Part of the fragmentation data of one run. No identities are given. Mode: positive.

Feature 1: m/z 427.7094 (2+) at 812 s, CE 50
- 228.4321  1.00
- 483.1949  0.73
- 228.3998  0.71
- 155.0445  0.53
- 611.2525  0.50
- 244.1654  0.32
- 127.0865  0.28
- 93.8151  0.25
- 411.2095  0.24
- 105.7132  0.23
- 261.9073  0.23
- 324.0343  0.22
- 156.8370  0.20

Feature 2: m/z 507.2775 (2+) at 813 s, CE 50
- 228.4080  1.00
- 143.1180  0.66
- 507.2766  0.50
- 826.4182  0.47
- 994.5586  0.31
- 762.5677  0.30
- 208.1038  0.30
- 652.4955  0.30
- 313.9560  0.27
- 204.5569  0.25

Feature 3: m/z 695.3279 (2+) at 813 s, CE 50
- 228.4109  1.00
- 695.3354  0.36
- 1010.9659  0.15
- 1001.1437  0.11
- 1155.6603  0.11
- 327.3644  0.10
- 171.0750  0.10

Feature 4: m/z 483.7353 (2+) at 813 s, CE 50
- 228.4305  1.00
- 228.3992  0.52
- 113.0334  0.21
- 218.8092  0.20
- 301.4361  0.19
- 345.5437  0.19

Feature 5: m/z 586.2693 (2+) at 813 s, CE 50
- 228.4235  1.00
- 228.3741  0.27
- 187.1079  0.20
- 156.8686  0.18
- 620.1172  0.17
- 318.9368  0.16
- 294.6865  0.14

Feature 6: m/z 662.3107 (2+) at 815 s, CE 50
- 228.4154  1.00
- 143.0816  0.40
- 187.1078  0.32
- 1095.2914  0.26
- 588.2744  0.22

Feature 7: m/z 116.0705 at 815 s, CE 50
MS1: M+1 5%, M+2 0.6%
- 70.0650  1.00
- 116.0705  0.21

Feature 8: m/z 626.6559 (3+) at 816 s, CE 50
- 228.4107  1.00
- 228.3868  0.36
- 228.4597  0.26
- 228.3503  0.20
- 1122.9518  0.20

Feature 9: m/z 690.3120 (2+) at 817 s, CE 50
- 228.4174  1.00
- 187.1078  0.19
- 171.0757  0.15
- 454.2284  0.14
- 143.0815  0.10
- 756.3265  0.09
- 926.3782  0.08
- 361.5920  0.08
- 336.1352  0.07
- 362.5278  0.06
- 261.1296  0.06
- 188.4671  0.05

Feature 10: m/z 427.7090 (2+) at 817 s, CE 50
- 611.2560  1.00
- 483.1949  0.91
- 155.0457  0.73
- 228.4218  0.68
- 129.1020  0.45
- 311.1459  0.41
- 554.2302  0.39
- 115.0865  0.37
- 411.2071  0.32
- 294.1197  0.31
- 386.1773  0.29
- 127.0862  0.28
- 340.1655  0.26
- 94.8367  0.26
- 92.0429  0.25
- 210.1499  0.25
- 583.2604  0.25
- 139.0671  0.22

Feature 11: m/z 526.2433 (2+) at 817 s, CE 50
- 110.0715  1.00
- 228.4276  0.56
- 766.3572  0.44
- 178.1347  0.39
- 189.0873  0.38
- 223.1546  0.33
- 112.0883  0.29
- 143.0812  0.26
- 124.3717  0.24
- 218.5346  0.24
- 181.5604  0.24
- 738.3853  0.22
- 324.4692  0.22
- 209.4716  0.22

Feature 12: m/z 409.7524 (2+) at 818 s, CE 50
- 228.4271  1.00
- 129.1024  0.65
- 130.0861  0.31
- 231.0972  0.31
- 86.0964  0.28
- 203.1026  0.26
- 140.0704  0.24
- 230.1496  0.21
- 101.0718  0.20
- 392.9012  0.18
- 185.0917  0.16
- 107.8472  0.16
- 109.4259  0.15

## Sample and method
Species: Escherichia coli
Mass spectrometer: Thermo Orbitrap Exploris 240
Strain: clinical isolate
Treatment: untreated growth control
Time: 0 h
Material: culture supernatant
Data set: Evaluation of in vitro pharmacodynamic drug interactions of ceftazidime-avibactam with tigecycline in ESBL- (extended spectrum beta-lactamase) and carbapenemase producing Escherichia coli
